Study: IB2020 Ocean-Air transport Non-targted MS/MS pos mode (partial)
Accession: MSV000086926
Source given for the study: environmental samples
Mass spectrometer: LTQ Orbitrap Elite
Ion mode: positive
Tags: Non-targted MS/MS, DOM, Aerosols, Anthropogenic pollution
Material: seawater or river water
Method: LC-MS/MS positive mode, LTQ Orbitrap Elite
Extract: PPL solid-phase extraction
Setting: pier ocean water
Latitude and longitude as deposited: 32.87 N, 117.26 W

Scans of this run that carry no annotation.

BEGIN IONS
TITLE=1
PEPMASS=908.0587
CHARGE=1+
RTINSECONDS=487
100.1114 20
144.1012 30
236.1484 126
290.1585 37
348.2004 28
506.3088 252
508.3231 23
524.3195 999
526.3343 39
652.2313 79
END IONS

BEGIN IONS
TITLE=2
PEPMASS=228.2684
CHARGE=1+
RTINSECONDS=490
227.0842 60
227.9988 132
228.0926 323
228.1405 18
228.2676 999
END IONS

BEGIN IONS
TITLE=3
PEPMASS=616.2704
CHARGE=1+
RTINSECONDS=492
112.1116 22
144.1012 24
236.1484 119
470.3457 284
488.3562 999
END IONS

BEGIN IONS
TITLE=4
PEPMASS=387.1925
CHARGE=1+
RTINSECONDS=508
95.0848 363
119.0850 383
121.1003 317
133.1000 370
173.0945 338
175.0145 397
189.1266 348
245.1149 330
323.1992 527
331.1212 856
331.1526 432
341.2095 384
351.1923 475
351.2315 374
355.1868 351
369.2032 999
369.2414 462
383.9972 430
END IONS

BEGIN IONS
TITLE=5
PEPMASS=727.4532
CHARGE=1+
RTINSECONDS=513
363.2652 21
375.2622 25
387.2635 42
405.2737 82
659.4011 62
677.4134 276
678.4194 83
695.4236 999
695.5732 30
696.4268 357
709.4320 25
727.4515 375
END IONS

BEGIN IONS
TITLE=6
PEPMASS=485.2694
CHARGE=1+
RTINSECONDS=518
139.0151 248
177.0307 28
201.0340 37
211.2051 22
213.0517 90
285.2417 999
286.2451 255
405.2390 43
END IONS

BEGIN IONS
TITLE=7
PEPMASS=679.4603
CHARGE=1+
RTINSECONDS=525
70.9861 9
84.0282 10
103.0251 12
107.0841 11
120.0054 9
137.8354 9
151.0752 17
182.0381 10
184.0726 116
185.0762 25
197.0963 11
324.7902 16
486.1661 11
576.2692 10
679.4578 999
END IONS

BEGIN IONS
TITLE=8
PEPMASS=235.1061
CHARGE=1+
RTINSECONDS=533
111.0533 183
151.0387 489
152.0420 16
235.1057 999
END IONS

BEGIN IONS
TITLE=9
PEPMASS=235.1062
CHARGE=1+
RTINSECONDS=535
111.0532 172
151.0386 446
152.0419 12
235.1056 999
END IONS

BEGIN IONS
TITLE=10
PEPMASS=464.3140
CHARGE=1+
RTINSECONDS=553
97.0642 21
100.1116 29
200.1276 43
254.1149 41
325.2727 146
428.3358 940
464.3125 999
END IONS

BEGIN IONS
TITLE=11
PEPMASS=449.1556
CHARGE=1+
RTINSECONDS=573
136.9995 22
155.0103 47
257.0621 29
313.2727 30
365.0870 24
383.0964 53
385.1088 25
403.1218 192
408.1262 118
421.1328 773
426.1382 999
444.1488 746
449.1539 180
END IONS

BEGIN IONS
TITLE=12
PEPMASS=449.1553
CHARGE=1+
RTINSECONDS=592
279.1581 54
322.2136 26
367.1044 34
369.2942 22
383.0956 164
385.1124 33
401.1058 28
403.1219 390
408.1316 22
421.1328 999
426.1389 147
431.2581 20
444.1489 108
END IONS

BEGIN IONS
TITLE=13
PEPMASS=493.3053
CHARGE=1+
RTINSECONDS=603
457.3270 999
458.3304 202
493.3031 323
END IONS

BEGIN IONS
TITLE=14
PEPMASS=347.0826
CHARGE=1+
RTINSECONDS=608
95.0846 14
109.1001 14
113.0947 17
123.0795 21
141.0897 26
149.0940 16
151.1105 20
159.1159 15
171.1153 14
178.0969 17
185.1316 10
191.1055 19
255.1381 11
287.1627 14
289.2478 10
291.0762 15
329.1722 16
347.0811 999
END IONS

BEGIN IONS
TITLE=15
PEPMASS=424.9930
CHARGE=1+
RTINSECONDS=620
81.0695 10
105.0701 12
109.1009 18
133.1008 14
157.1006 11
173.0962 11
175.1109 9
247.1469 18
261.1090 13
267.1740 11
326.0652 14
328.0618 9
365.2821 13
375.2668 13
407.2914 21
407.3319 13
409.9649 14
424.9916 999
END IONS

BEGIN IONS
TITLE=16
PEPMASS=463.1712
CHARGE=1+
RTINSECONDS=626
123.1169 23
379.1031 26
395.1003 33
397.1102 99
417.1377 188
420.1304 22
422.1409 91
435.1482 999
440.1534 602
445.2756 21
458.1637 561
463.1702 96
END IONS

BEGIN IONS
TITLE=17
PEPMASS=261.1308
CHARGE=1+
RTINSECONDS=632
177.1270 5
243.2095 7
261.1296 999
END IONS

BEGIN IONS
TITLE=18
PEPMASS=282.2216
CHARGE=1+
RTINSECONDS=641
247.2407 6
266.0350 5
282.2207 999
END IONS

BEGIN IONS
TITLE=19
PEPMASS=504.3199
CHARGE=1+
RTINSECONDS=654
60.9555 307
65.9743 358
73.0283 419
89.0594 999
97.8653 335
109.0002 415
127.1220 395
133.0857 692
139.8700 333
166.1917 329
207.1381 371
280.3000 999
299.8904 386
310.7206 476
316.3382 375
END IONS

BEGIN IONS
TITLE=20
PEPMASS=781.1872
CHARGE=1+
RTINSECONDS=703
62.0544 20
86.0594 21
118.9436 22
183.1419 21
202.8941 22
211.8374 20
285.0239 20
286.7104 23
353.2049 32
373.7355 25
379.6596 21
382.0586 26
478.1464 22
496.7304 22
562.6726 23
781.1835 999
END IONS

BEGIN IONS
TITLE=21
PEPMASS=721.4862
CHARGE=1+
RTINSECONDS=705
168.8561 24
211.2035 55
243.0820 18
285.2415 135
309.2424 18
367.1104 51
397.2726 98
402.3055 21
447.2942 29
467.2605 74
469.2755 809
471.2820 28
473.3439 99
493.2760 314
495.2854 47
535.2952 25
626.0947 17
721.4866 999
END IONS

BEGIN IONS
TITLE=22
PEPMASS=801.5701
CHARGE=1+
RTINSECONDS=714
57.9570 23
86.0959 32
88.9260 24
133.0943 24
141.1389 24
160.8909 25
184.0728 160
197.1845 26
220.8257 25
290.0025 26
316.2484 29
439.2109 28
461.0248 30
556.4466 25
624.5025 27
684.7404 25
738.9203 29
801.5660 999
END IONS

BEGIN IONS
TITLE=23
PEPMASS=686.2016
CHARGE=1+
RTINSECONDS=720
91.0568 434
149.0444 99
167.0549 318
225.0423 282
227.0402 92
239.0941 433
240.0949 138
241.0912 153
285.0092 105
299.0608 183
301.0590 130
355.0691 254
356.0703 141
357.0670 286
359.0270 831
360.0275 484
361.0250 999
431.0840 144
END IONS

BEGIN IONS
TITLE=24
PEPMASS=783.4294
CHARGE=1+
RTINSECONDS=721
270.9847 96
273.1791 90
329.0261 44
555.2186 999
556.2219 213
783.4258 422
END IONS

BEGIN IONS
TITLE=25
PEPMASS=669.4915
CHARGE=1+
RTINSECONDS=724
283.2620 568
284.2656 401
311.2933 563
312.2967 497
669.4882 999
END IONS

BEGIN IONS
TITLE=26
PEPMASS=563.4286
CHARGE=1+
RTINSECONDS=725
282.2790 6
311.1455 119
312.1491 15
563.4266 999
END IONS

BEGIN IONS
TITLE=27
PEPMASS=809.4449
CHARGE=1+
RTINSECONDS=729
270.9852 159
273.1794 63
288.9961 38
299.1956 71
329.0259 97
555.2189 999
556.2218 52
581.2347 607
582.2328 36
809.4420 691
END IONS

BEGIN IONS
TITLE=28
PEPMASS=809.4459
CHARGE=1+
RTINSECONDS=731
270.9851 178
273.1797 72
288.9945 30
299.1942 83
329.0264 106
555.2188 999
556.2211 110
581.2344 574
582.2372 60
809.4415 646
END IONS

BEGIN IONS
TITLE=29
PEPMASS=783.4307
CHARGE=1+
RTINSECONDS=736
270.9850 115
273.1792 93
288.9953 27
329.0262 52
555.2188 999
556.2220 244
783.4263 448
END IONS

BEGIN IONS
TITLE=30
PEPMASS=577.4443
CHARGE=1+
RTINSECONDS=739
320.2238 8
325.1608 140
326.1645 20
338.2339 5
405.2225 11
577.4415 999
END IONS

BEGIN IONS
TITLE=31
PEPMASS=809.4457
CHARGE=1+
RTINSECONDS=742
270.9848 200
273.1789 91
285.2434 29
286.2448 35
288.9961 26
299.1947 95
329.0266 95
553.2029 61
555.2186 999
556.2186 49
581.2345 672
582.2304 28
583.2540 64
612.5544 25
658.3372 21
809.4409 819
END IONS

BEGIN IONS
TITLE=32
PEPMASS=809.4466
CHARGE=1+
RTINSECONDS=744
66.0306 22
185.2360 21
210.0007 22
270.9846 163
273.1813 68
285.2422 38
288.9974 24
299.1963 69
313.2733 35
314.2763 44
329.0254 97
553.2031 66
555.2184 999
562.3891 25
581.2347 567
583.2438 90
595.0369 21
809.4410 763
END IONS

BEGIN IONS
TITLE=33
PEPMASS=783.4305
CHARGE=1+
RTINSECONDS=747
270.9850 104
273.1790 89
288.9955 21
329.0262 37
555.2187 999
556.2219 172
783.4263 491
END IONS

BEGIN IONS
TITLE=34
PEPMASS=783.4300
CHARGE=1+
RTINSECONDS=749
270.9842 93
273.1794 86
329.0269 55
555.2182 999
555.3257 28
556.2211 101
783.4250 459
END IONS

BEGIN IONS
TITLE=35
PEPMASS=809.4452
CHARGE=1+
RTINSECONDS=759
133.0564 22
270.9849 209
273.1791 110
288.9963 58
299.1947 133
310.2465 22
314.2747 30
329.0258 117
538.0646 21
553.2032 35
555.2184 999
556.2207 47
581.2341 879
582.2336 20
583.2523 39
734.6693 20
809.4417 879
END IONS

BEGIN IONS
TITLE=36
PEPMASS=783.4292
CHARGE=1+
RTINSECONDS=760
270.9849 100
273.1788 71
285.2404 41
286.2423 25
329.0242 44
555.2179 999
556.2213 27
783.4257 521
END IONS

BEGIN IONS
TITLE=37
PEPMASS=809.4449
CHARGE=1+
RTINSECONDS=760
100.0055 22
230.9915 25
270.9846 254
273.1784 106
288.9953 37
299.1952 121
329.0260 121
553.1969 32
555.2181 999
556.2185 52
581.2342 868
582.2310 47
583.2406 29
631.7747 22
809.4405 923
END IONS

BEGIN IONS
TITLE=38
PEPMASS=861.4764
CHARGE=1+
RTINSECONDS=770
64.0457 25
107.1282 27
109.8472 23
172.1124 26
175.9551 27
270.9848 145
288.9931 28
301.2080 53
323.1930 71
329.0254 96
354.7347 29
400.2873 28
407.9160 25
486.8512 26
524.5162 27
583.2498 999
605.2336 439
861.4702 621
END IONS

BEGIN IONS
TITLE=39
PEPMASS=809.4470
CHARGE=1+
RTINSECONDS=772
60.9534 26
65.0435 25
84.0294 25
120.0692 25
122.0101 24
149.8580 27
214.2650 26
270.9851 159
271.1641 26
273.1793 78
299.1948 113
329.0261 70
338.9684 27
486.9443 25
540.6765 28
555.2186 999
581.2344 878
809.4413 901
END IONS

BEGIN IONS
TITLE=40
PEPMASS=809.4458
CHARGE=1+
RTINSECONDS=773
106.0629 30
156.0498 25
197.1606 26
270.9846 177
271.2636 27
273.1786 112
299.1962 97
317.2543 26
329.0267 86
469.1884 25
553.2040 53
555.2181 875
581.2339 839
583.2450 47
592.1321 27
621.0152 28
695.6911 29
809.4404 999
END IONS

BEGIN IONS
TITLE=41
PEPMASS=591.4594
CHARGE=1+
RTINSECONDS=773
60.0815 35
65.9331 35
88.1130 38
119.8829 44
136.9989 36
196.0143 44
250.0927 37
282.8734 40
285.0190 41
311.1450 195
365.1715 304
379.1853 112
391.0843 40
437.9391 44
461.3195 67
478.3535 41
483.5075 39
591.4518 999
END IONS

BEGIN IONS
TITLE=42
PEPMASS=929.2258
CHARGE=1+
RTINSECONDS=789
53.9686 55
61.0781 71
166.8060 71
172.9258 71
173.8516 76
174.0977 64
214.0026 65
227.1989 112
270.9143 75
289.1339 72
318.6650 74
466.4286 66
512.7524 65
518.3867 63
583.2502 68
658.7646 65
804.9107 67
929.2195 999
END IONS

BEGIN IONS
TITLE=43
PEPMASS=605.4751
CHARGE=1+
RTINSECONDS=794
52.9135 25
61.0857 26
112.9547 25
130.9019 29
170.9489 27
197.2037 29
213.9805 32
270.3304 26
302.1441 27
307.7595 27
325.1616 227
326.3022 87
327.3075 71
336.7120 31
434.1617 27
602.6418 31
605.4664 999
END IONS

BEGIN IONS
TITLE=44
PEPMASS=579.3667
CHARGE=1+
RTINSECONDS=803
51.0285 7
111.1475 6
127.1259 8
140.9971 10
166.9032 8
186.1194 7
209.2154 6
220.0757 7
245.1478 25
259.1641 17
321.2319 8
327.0767 33
365.1721 104
379.1874 191
453.2195 34
532.9238 7
577.5130 7
579.3645 999
END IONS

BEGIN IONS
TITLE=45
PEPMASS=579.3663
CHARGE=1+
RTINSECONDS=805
89.0774 7
173.8173 9
245.1469 31
259.1628 14
274.1560 7
285.2499 9
286.9971 8
326.0670 8
327.0758 47
363.2431 7
365.1708 132
369.3837 7
379.1871 160
453.2164 30
482.0696 8
533.6425 7
560.5131 7
579.3641 999
END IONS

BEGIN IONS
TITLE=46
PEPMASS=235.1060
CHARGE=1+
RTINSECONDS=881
111.0529 175
115.0359 17
147.0799 18
151.0383 476
151.0746 17
161.0956 17
175.0748 30
175.1113 27
177.0918 16
179.1059 72
188.9596 20
189.0899 22
189.1273 36
193.1217 29
207.0525 41
217.0843 37
217.1214 61
235.1055 999
END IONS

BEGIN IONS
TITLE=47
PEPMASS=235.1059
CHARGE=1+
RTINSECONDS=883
111.0530 144
115.0368 18
147.0804 20
147.1174 21
149.9924 12
151.0382 481
151.0755 22
161.0967 18
175.0759 36
175.1120 22
179.1056 70
189.0920 25
189.1269 40
193.0856 22
207.0525 47
217.0861 28
217.1207 59
235.1067 999
END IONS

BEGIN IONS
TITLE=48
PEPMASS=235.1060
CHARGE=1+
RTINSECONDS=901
111.0530 174
147.1155 16
151.0383 493
151.0743 15
161.0951 23
161.1315 17
175.0750 28
175.1115 37
179.1059 72
189.0906 29
189.1274 33
193.0851 20
193.1214 23
207.1375 16
217.0850 24
217.1207 40
217.1577 19
235.1048 999
END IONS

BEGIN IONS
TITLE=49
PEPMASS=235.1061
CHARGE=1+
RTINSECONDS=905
111.0532 147
119.0854 20
151.0385 431
161.0962 24
175.0752 37
175.1125 27
177.0924 17
179.1063 101
189.0912 40
189.1281 35
193.0862 24
193.1223 21
207.1011 28
207.1387 18
217.0846 44
217.1212 46
217.1586 18
235.1067 999
END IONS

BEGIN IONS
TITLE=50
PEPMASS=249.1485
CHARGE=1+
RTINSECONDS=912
62.9177 54
66.0354 53
82.8794 54
86.9124 70
87.0646 57
106.0747 53
147.0800 64
161.0957 147
189.0912 201
203.1069 133
203.1432 110
231.1017 170
231.1389 185
249.1456 999
END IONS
